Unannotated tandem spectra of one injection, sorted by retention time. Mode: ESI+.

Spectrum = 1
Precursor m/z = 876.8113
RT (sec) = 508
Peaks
89.0799:7%
117.1062:5%
131.0926:5%
133.1094:11%
135.1219:6%
163.1407:6%
175.1244:5%
177.1376:13%
180.0944:6%
431.2678:6%
502.4327:4%
807.6382:7%
859.7906:7%
860.7966:5%
873.6960:4%
874.7153:7%
876.8078:100%

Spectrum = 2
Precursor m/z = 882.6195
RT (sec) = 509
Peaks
134.0936:6%
474.3049:5%
477.3239:6%
878.6617:11%
879.6663:5%
882.6204:100%

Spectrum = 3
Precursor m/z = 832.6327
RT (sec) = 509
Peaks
117.0884:6%
133.0839:16%
177.1088:6%
184.0741:12%
349.2809:5%
376.2596:6%
397.2311:5%
815.5973:6%
829.5295:8%
830.5273:8%
832.6353:100%

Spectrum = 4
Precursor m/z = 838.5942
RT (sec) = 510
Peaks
379.0137:4%
381.2949:5%
834.6415:12%
835.6519:6%
836.4600:3%
836.6442:2%
838.5938:100%

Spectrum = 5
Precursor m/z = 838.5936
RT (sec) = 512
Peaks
359.3423:5%
679.6559:7%
834.6461:6%
836.6388:5%
838.5941:100%

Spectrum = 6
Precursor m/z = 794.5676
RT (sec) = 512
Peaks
793.4056:2%
793.5649:100%
793.6863:2%
793.7606:2%
794.4432:4%
794.5671:59%

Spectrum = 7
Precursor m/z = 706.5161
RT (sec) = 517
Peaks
186.1319:6%
243.1490:5%
276.1524:5%
300.1589:5%
703.5358:3%
706.5150:100%

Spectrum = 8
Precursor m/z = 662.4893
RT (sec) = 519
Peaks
189.0860:3%
658.5319:4%
660.5401:4%
660.8445:3%
662.4876:100%

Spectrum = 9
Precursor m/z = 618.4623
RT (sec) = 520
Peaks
133.0877:4%
311.2947:4%
415.9637:4%
615.4359:3%
616.5330:3%
618.4604:100%

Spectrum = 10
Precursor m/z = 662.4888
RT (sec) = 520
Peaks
133.0877:21%
177.0950:14%
177.1174:33%
178.1149:14%
221.1322:15%
338.9067:22%
349.1790:27%
385.3708:21%
485.2873:20%
659.7173:26%
662.4818:100%

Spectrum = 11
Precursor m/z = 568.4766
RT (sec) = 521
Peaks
133.0856:27%
151.0765:8%
177.0457:8%
177.1109:18%
178.1098:5%
221.1383:11%
265.1723:5%
283.1802:5%
313.3110:13%
327.2009:12%
328.1970:8%
419.7331:9%
534.7867:7%
551.4547:74%
552.4515:36%
553.4423:5%
553.4991:5%
555.4767:7%
568.4777:100%

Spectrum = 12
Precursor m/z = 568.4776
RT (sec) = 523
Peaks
117.0874:4%
133.0851:15%
177.1132:18%
221.1359:14%
225.2585:7%
239.1496:7%
283.1856:7%
311.2910:6%
313.3093:18%
314.3128:6%
327.1968:20%
329.2014:4%
357.3363:5%
358.3360:8%
401.3607:5%
507.4269:6%
551.4490:100%
552.4564:44%
553.4663:5%
568.4752:96%

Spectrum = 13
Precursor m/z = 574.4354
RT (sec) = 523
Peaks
128.0635:7%
261.1002:11%
574.4351:100%

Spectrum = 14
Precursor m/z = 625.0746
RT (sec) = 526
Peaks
133.0863:100%
134.0900:17%
135.1001:17%
144.0769:40%
166.0886:30%
177.1123:86%
188.1022:39%
199.0942:16%
221.1380:43%
254.1416:20%
265.1639:27%
283.1733:28%
333.1883:31%
336.2519:23%
341.3430:23%
358.2695:21%
375.1936:20%
377.2101:22%
402.7980:16%
421.2436:30%
471.3240:22%
613.3415:17%
617.7476:17%
619.7267:17%
620.0860:24%
622.1075:19%
623.4229:51%
625.0731:53%

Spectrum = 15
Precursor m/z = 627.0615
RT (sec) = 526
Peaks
133.0851:59%
144.0776:31%
155.1050:15%
166.0897:14%
177.1121:50%
210.1130:19%
221.1376:59%
232.1302:19%
265.1610:17%
276.1527:14%
283.1743:23%
333.1854:20%
341.3388:16%
377.2146:34%
380.2757:21%
421.2364:36%
443.2892:19%
465.2642:16%
613.3364:15%
614.3438:14%
618.4084:14%
619.4015:24%
619.7454:16%
623.7606:18%
624.0945:23%
625.0696:43%
625.4072:48%
627.0586:100%

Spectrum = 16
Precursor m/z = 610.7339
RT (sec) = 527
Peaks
133.0854:78%
144.0753:33%
166.0908:21%
175.0952:13%
177.1120:100%
188.1039:14%
199.1232:21%
210.1136:27%
219.1206:12%
221.1380:50%
254.1367:14%
298.1689:17%
333.1874:22%
341.3423:31%
358.7700:12%
377.2138:25%
380.2789:20%
380.7861:19%
419.2220:20%
421.2356:19%
463.2533:14%
525.2787:14%
595.3358:13%
603.0671:16%
604.7252:14%
608.7458:45%
609.0786:32%
610.7331:51%

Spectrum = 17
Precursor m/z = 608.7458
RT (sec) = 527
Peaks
117.0898:15%
133.0850:88%
144.0770:19%
155.0942:20%
166.0860:32%
168.1065:16%
177.1104:100%
188.1024:26%
199.0913:15%
199.1252:18%
210.1178:22%
221.1376:36%
254.1394:40%
283.1716:25%
333.1846:18%
336.2498:17%
358.2646:17%
377.2115:18%
385.3646:18%
420.2342:19%
421.2409:20%
443.2985:17%
569.3246:17%
603.0718:20%
604.7212:32%
605.0507:22%
607.0901:15%
608.7451:47%

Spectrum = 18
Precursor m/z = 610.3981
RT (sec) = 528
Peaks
117.0927:20%
133.0848:100%
144.0766:23%
166.0903:20%
177.1117:69%
188.1017:30%
210.1171:26%
221.1373:41%
232.1274:41%
254.1419:41%
265.1619:29%
276.1560:44%
283.1738:30%
333.1870:29%
342.1960:18%
377.2153:56%
380.2800:24%
419.2221:21%
421.2372:27%
525.2855:24%
595.4775:17%
603.0731:22%
603.4082:20%
604.7258:19%
605.0527:19%
605.7336:19%
608.7487:24%
610.3969:63%

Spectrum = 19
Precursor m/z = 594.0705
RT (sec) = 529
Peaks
117.0884:22%
133.0847:86%
144.0775:53%
166.0902:41%
177.1118:100%
188.1022:40%
199.1241:37%
221.1379:48%
232.1283:19%
243.1175:22%
254.1414:30%
265.1635:32%
276.1543:22%
314.2458:30%
331.1664:18%
333.1885:22%
358.2706:34%
377.2153:38%
380.2789:26%
399.8192:19%
421.2394:35%
586.7368:22%
588.3911:58%
588.7242:36%
589.3922:22%
590.0482:28%
590.7144:21%
594.0695:59%

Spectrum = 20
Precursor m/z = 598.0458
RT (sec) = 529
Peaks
133.0844:51%
144.0777:17%
166.0894:25%
177.1108:51%
188.1057:25%
199.1248:26%
210.1160:22%
221.1359:48%
232.1300:34%
265.1619:25%
283.1747:16%
287.1447:16%
298.1733:15%
327.2076:18%
333.1885:22%
353.2021:17%
377.2121:41%
421.2424:26%
590.3814:30%
590.7122:19%
595.7224:47%
596.0565:100%
596.3873:31%
598.0377:46%

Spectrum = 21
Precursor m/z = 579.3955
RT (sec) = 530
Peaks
117.0906:13%
133.0859:100%
134.0918:12%
166.0920:19%
177.1119:71%
188.1025:16%
199.1258:12%
210.1146:24%
221.1377:27%
232.1289:24%
243.1501:20%
265.1631:12%
276.1545:12%
283.1749:18%
333.1883:20%
336.2593:21%
341.3408:17%
375.1968:18%
377.2129:18%
419.2251:12%
421.2411:16%
569.3094:15%
573.7197:28%
574.0524:21%
574.3845:17%
575.3760:23%
575.7076:18%
579.3965:24%

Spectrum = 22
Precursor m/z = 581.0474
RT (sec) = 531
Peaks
133.0854:100%
144.0775:33%
166.0887:21%
175.0949:17%
177.1132:59%
188.1028:32%
210.1130:24%
221.1372:37%
222.1429:14%
232.1291:43%
239.1479:16%
243.1470:17%
254.1417:24%
283.1718:27%
333.1871:32%
341.3394:16%
358.2675:24%
377.2143:24%
378.2149:18%
380.2814:17%
421.2415:26%
569.3135:19%
573.7164:42%
574.0494:18%
575.3759:21%
575.7048:24%
579.3978:37%
581.0453:69%

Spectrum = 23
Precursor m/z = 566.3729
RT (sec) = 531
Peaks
133.0856:100%
144.0766:15%
155.0982:34%
166.0890:25%
175.0939:15%
177.1112:76%
188.1024:38%
199.0925:16%
199.1249:27%
210.1147:19%
221.1368:25%
232.1297:24%
254.1420:18%
265.1623:19%
276.1550:18%
283.1737:16%
333.1905:22%
341.3397:28%
377.2129:16%
380.7804:21%
385.3646:16%
421.2388:18%
559.0421:47%
559.3746:22%
560.6935:30%
561.0311:31%
564.7203:19%
566.3745:42%

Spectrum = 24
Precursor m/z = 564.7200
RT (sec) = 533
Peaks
133.0857:88%
144.0778:27%
166.0878:28%
177.1119:100%
188.1017:40%
210.1133:32%
221.1371:38%
232.1319:23%
243.1447:15%
254.1416:18%
276.1530:29%
283.1776:25%
298.1679:16%
333.1852:36%
341.3399:16%
358.2683:19%
375.1964:16%
377.2121:27%
377.7971:16%
380.2788:15%
385.3662:18%
402.7992:17%
476.9325:16%
559.0416:23%
559.3853:40%
560.6984:27%
561.0317:43%
564.7212:32%

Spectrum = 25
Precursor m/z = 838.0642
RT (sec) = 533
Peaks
131.0705:26%
133.0868:73%
134.0893:14%
135.1062:9%
144.0770:27%
155.0976:12%
164.1035:14%
166.0903:23%
175.0961:18%
177.1115:95%
178.1132:17%
188.1043:16%
210.1171:17%
221.1376:19%
283.1709:11%
284.1313:9%
289.1611:21%
333.1879:19%
334.1920:10%
377.2145:13%
421.2340:25%
657.3499:12%
683.3926:9%
733.5536:11%
787.4119:10%
835.5877:48%
836.0852:63%
838.0635:100%

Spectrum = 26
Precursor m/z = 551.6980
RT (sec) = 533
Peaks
117.0918:21%
133.0851:100%
144.0758:41%
166.0893:38%
177.1116:90%
188.1034:55%
210.1164:26%
221.1369:56%
232.1287:29%
243.1512:21%
254.1430:36%
276.1556:45%
333.1880:21%
336.2541:25%
341.3401:30%
358.2701:27%
377.2134:35%
380.2797:24%
402.2937:21%
421.2397:32%
460.2742:30%
481.2675:19%
525.2889:32%
544.3707:32%
546.0205:32%
550.0460:22%
551.6970:72%

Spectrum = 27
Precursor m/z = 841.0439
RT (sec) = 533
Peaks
133.0864:20%
135.1046:7%
156.1784:6%
159.1048:6%
166.0898:18%
169.1935:6%
177.1103:17%
178.1172:6%
184.0725:5%
210.1182:5%
221.1400:6%
223.1748:6%
232.1284:5%
265.1661:7%
283.1721:10%
333.1870:6%
356.2965:5%
371.2411:6%
377.2118:13%
419.2300:8%
421.2370:13%
463.2446:7%
499.3308:5%
837.9318:5%
838.0597:24%
838.5626:26%
839.0630:27%
841.0451:100%

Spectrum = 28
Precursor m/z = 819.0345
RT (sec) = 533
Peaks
117.0905:5%
133.0845:18%
135.1049:3%
144.0769:8%
166.0904:8%
175.0957:3%
177.1116:8%
178.1163:2%
188.1005:3%
221.1383:5%
283.1768:5%
289.1653:5%
309.2022:3%
333.1858:6%
377.2151:7%
429.2782:4%
485.3387:2%
501.3407:3%
513.3783:3%
557.3998:2%
611.9359:3%
683.3842:2%
808.0397:3%
815.0708:3%
816.0491:39%
816.5523:46%
817.0519:23%
819.0285:100%

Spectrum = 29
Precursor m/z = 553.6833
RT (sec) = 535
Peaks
133.0876:73%
144.0756:89%
166.0872:50%
177.1106:100%
178.1123:26%
188.1023:55%
195.1249:30%
210.1156:57%
221.1324:23%
232.1286:29%
254.1379:25%
283.1769:24%
314.2429:30%
333.1862:50%
336.2528:23%
375.2018:25%
377.2136:54%
378.2118:30%
419.2220:31%
421.2404:67%
525.2819:38%
546.3566:38%
550.3707:27%
551.3366:29%
551.6904:60%
552.0303:32%
553.6804:86%

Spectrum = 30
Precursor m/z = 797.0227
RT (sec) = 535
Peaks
133.0843:10%
134.0913:2%
144.0749:4%
166.0885:7%
175.0950:2%
177.1112:8%
188.1019:6%
221.1377:4%
232.1245:2%
243.1220:2%
265.1659:2%
283.1749:3%
289.1644:2%
333.1867:2%
377.2147:3%
419.2203:3%
421.2399:3%
463.2534:3%
465.2574:2%
471.3262:2%
485.3387:2%
745.4143:2%
785.5167:2%
793.5641:2%
794.0379:45%
794.5413:66%
795.0439:25%
797.0188:100%

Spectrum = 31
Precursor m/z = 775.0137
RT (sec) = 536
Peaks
131.0709:1%
133.0855:7%
144.0779:3%
166.0879:3%
177.1119:5%
188.1041:2%
221.1370:3%
283.1753:3%
333.1887:3%
377.2138:3%
385.3655:1%
421.2396:3%
487.3261:1%
683.3784:1%
763.5114:2%
764.0160:3%
771.0543:2%
771.5528:1%
772.0256:41%
772.5264:52%
773.0279:21%
775.0038:100%

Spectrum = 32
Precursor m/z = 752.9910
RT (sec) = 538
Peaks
133.0849:11%
134.0893:1%
144.0750:3%
166.0887:2%
175.0940:2%
177.1119:6%
188.1029:3%
221.1364:4%
283.1734:2%
333.1880:3%
377.2149:2%
421.2386:2%
741.4916:2%
742.0023:3%
742.4968:2%
749.0294:2%
749.5385:2%
750.0109:56%
750.5115:71%
751.0127:30%
752.9902:100%

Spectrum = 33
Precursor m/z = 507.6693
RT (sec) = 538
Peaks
133.0855:31%
166.0914:19%
177.1116:100%
188.1014:35%
210.1151:28%
221.1388:27%
232.1319:21%
254.1410:22%
276.1557:16%
283.1729:21%
327.1997:18%
333.1823:17%
341.3398:26%
377.2116:27%
378.2136:18%
419.2229:22%
463.2584:16%
481.2639:17%
502.3304:23%

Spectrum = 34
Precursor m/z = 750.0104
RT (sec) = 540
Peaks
117.0905:5%
133.0848:28%
134.0881:6%
144.0771:11%
155.0961:7%
166.0885:9%
177.1113:38%
188.1020:8%
210.1161:4%
221.1360:8%
223.1477:5%
239.1489:6%
254.1424:6%
283.1742:9%
333.1878:6%
377.2162:6%
421.2386:9%
463.2481:4%
513.3751:5%
543.3761:4%
739.0143:4%
739.5110:4%
740.0162:5%
741.4995:8%
745.4142:4%
747.5325:54%
748.0342:37%
750.0082:100%

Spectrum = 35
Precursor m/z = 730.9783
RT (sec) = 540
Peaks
133.0858:5%
144.0757:2%
166.0899:2%
177.1109:5%
221.1367:2%
265.1640:1%
341.3363:2%
377.2125:3%
421.2410:1%
719.4817:3%
719.9890:2%
727.9975:49%
728.4980:61%
729.0005:26%
730.9775:100%

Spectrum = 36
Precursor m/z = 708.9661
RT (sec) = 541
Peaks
133.0851:5%
144.0756:2%
166.0890:2%
177.1115:4%
188.1023:2%
221.1371:2%
283.1736:1%
333.1874:2%
341.3391:1%
377.2138:1%
421.2388:1%
697.4736:4%
697.9717:4%
698.4772:2%
705.9844:51%
706.4866:45%
706.9872:21%
708.9651:100%

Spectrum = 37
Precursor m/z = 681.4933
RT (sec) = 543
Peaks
117.0896:3%
133.0857:29%
134.0878:3%
144.0765:6%
146.0928:2%
166.0902:6%
177.1117:26%
178.1133:2%
221.1367:7%
253.2863:2%
283.1740:4%
331.1705:3%
333.1882:2%
341.3419:3%
355.7925:2%
377.2137:5%
385.3638:2%
419.2222:2%
421.2388:4%
499.3642:2%
549.3120:2%
672.9770:14%
673.4830:12%
673.9782:6%
675.4567:15%
675.9594:11%
676.4668:3%
681.4928:100%

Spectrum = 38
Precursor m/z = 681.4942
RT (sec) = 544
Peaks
117.0903:7%
131.0715:4%
133.0854:28%
144.0770:7%
155.0968:5%
166.0885:7%
175.0981:3%
177.1110:28%
188.1012:4%
221.1360:6%
254.1423:5%
283.1733:7%
327.2008:3%
333.1856:7%
377.2166:12%
421.2398:5%
422.2477:3%
427.2964:4%
471.3357:3%
543.3785:3%
613.3466:3%
672.9800:20%
673.4835:10%
673.9855:4%
675.4562:22%
675.9587:13%
676.4592:5%
681.4950:100%

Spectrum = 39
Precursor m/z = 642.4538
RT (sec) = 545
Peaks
117.0920:15%
133.0857:100%
146.0921:11%
155.1000:14%
175.0948:11%
177.1100:66%
178.1102:12%
199.1241:27%
221.1378:32%
243.1535:20%
253.2876:14%
265.1644:28%
283.1722:20%
287.1758:14%
309.1871:20%
320.1772:11%
327.1641:10%
327.1979:11%
341.3388:36%
342.3451:20%
353.2139:15%
377.2107:11%
385.3674:24%
441.2585:12%
516.3145:17%
639.9445:53%
640.4443:57%
640.9485:16%

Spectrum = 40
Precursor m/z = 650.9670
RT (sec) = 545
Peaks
117.0916:16%
133.0846:67%
146.0941:11%
177.1101:100%
183.2087:10%
221.1364:19%
239.1476:18%
265.1617:16%
267.1552:11%
283.1760:12%
297.3142:11%
333.1873:29%
339.7135:11%
341.3367:35%
342.3453:20%
353.2146:16%
377.2145:14%
385.3629:24%
465.2628:11%
469.3441:11%
483.2679:13%
499.3570:11%
507.2648:12%
525.3242:16%
648.3889:11%
648.9348:16%
649.4077:48%
650.9636:26%

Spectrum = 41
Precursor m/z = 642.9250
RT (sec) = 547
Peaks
133.0860:8%
144.0775:3%
166.0885:2%
177.1109:4%
188.1031:2%
221.1376:2%
377.2134:3%
421.2404:2%
631.4297:9%
631.9327:6%
632.4355:5%
639.9445:69%
640.4461:43%
640.9476:30%
642.9236:100%

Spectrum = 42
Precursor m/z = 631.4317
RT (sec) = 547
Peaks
133.0862:100%
161.1185:10%
175.0998:12%
177.1119:53%
178.1158:10%
219.1215:10%
221.1356:17%
265.1632:20%
283.1747:13%
289.1615:11%
314.2422:11%
333.1883:14%
336.2628:10%
341.3389:31%
342.3494:10%
377.2129:13%
385.3633:16%
386.3801:15%
397.2401:14%
465.2746:10%
485.3346:10%
502.8144:12%
503.3147:11%
505.2882:17%
613.3669:11%
628.9495:15%
629.4535:19%
631.4340:13%

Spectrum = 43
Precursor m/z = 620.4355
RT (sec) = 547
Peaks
133.0855:21%
155.0966:5%
177.1109:28%
199.1242:5%
210.1155:4%
221.1362:12%
232.1281:6%
243.1493:5%
254.1400:5%
265.1624:5%
276.1530:5%
283.1758:4%
309.1915:4%
333.1877:6%
341.3395:8%
375.1979:5%
377.2127:5%
385.3671:6%
419.2231:6%
421.2386:4%
471.3356:4%
483.2776:7%
494.3016:6%
609.4177:26%
609.9184:20%
610.4196:7%
617.9313:87%
618.4325:100%

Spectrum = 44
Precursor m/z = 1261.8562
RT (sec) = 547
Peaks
111.1127:6%
131.0736:13%
133.0863:15%
134.0900:5%
161.1270:6%
175.0991:5%
177.1125:16%
253.2865:5%
263.1472:6%
1101.3517:6%
1256.9084:8%
1257.8954:7%
1258.8866:7%
1259.9349:6%
1261.8558:100%

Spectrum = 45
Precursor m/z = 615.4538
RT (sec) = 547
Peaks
133.0849:70%
144.0723:5%
177.1115:28%
178.1161:12%
188.1016:4%
221.1353:5%
254.1400:10%
265.1638:5%
329.2396:7%
333.1842:10%
340.2202:4%
341.3409:10%
377.2147:12%
380.2704:4%
385.3630:8%
421.2381:7%
469.3458:4%
483.2744:7%
569.3113:5%
606.9383:46%
607.4396:25%
607.9473:12%
608.4459:4%
609.4187:47%
609.9180:35%
610.4197:6%
613.3380:8%
615.4510:100%

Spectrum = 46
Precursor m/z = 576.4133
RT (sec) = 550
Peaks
133.0863:64%
177.1119:100%
178.1192:13%
183.2060:12%
221.1387:22%
222.1415:13%
232.1305:17%
239.1492:13%
243.1497:21%
253.2893:15%
265.1671:17%
283.1734:35%
297.3147:18%
341.3413:26%
342.3427:16%
377.2121:22%
385.3682:20%
421.2490:15%
439.7563:12%
450.7726:12%
557.4076:11%
565.3936:26%
565.8983:22%
569.3132:13%
573.3220:13%
573.9059:85%
574.4156:27%
574.9024:20%

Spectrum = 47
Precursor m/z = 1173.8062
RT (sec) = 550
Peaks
117.0950:3%
133.0879:5%
134.0923:3%
159.1087:3%
175.1009:3%
177.1137:2%
221.1283:3%
221.1534:3%
341.3361:2%
397.3893:2%
599.4241:7%
600.4167:2%
1168.8501:6%
1169.8578:16%
1170.8667:11%
1173.8077:100%

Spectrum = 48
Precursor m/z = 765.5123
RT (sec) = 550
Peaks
184.0740:7%
243.0989:7%
312.2595:5%
314.2691:6%
473.3062:7%
495.2896:24%
496.2943:16%
497.2947:10%
511.2860:6%
512.2969:6%
531.3413:5%
565.4882:6%
575.4871:5%
599.4329:6%
731.9847:7%
763.5037:10%
763.5452:7%
765.5125:100%

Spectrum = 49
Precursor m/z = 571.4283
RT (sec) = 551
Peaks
133.0862:70%
144.0745:9%
177.1117:33%
188.1017:12%
210.1174:11%
221.1371:9%
232.1278:10%
239.1501:13%
254.1413:20%
265.1646:11%
333.1873:16%
336.2530:12%
341.3379:14%
358.2662:11%
380.2807:11%
421.2397:11%
428.2561:13%
436.7721:13%
439.2535:20%
439.7535:12%
562.9139:70%
563.4183:30%
563.9171:17%
565.3920:100%
565.8936:57%
566.3967:13%
569.3151:9%
571.4293:53%

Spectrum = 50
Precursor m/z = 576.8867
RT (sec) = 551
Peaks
133.0853:13%
144.0778:2%
166.0896:5%
177.1111:12%
188.1030:3%
210.1147:3%
221.1375:6%
232.1299:4%
243.1486:2%
254.1414:2%
276.1554:4%
333.1846:3%
336.2574:3%
341.3403:3%
377.2162:3%
380.2864:2%
439.2522:4%
439.7544:3%
525.2866:2%
565.3932:21%
565.8922:15%
566.3963:4%
566.8914:4%
569.3115:5%
573.9056:21%
574.4076:35%
574.9099:14%
576.8871:100%

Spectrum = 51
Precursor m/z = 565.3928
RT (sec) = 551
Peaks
97.1035:15%
124.0813:14%
133.0869:100%
155.1101:12%
177.1113:82%
178.1151:12%
183.2121:12%
188.1045:14%
195.1693:12%
221.1382:18%
232.1295:14%
239.1511:14%
334.2050:13%
341.3413:26%
353.2205:16%
377.2113:24%
385.3687:25%
421.2394:12%
428.2658:14%
439.2613:15%
485.3445:19%
525.2717:13%
545.4556:33%
546.4624:18%
554.9046:12%
562.9160:31%
563.4636:51%
565.3993:22%

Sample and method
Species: Alcyonacea (coral)
Acquired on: maXis 4G
Preparation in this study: Extracts analysed on a maXis 4G Q-TOF mass spectrometer.
Method: maXis 4G, LC-MS/MS
Material: coral extract
Dataset: SIO coral
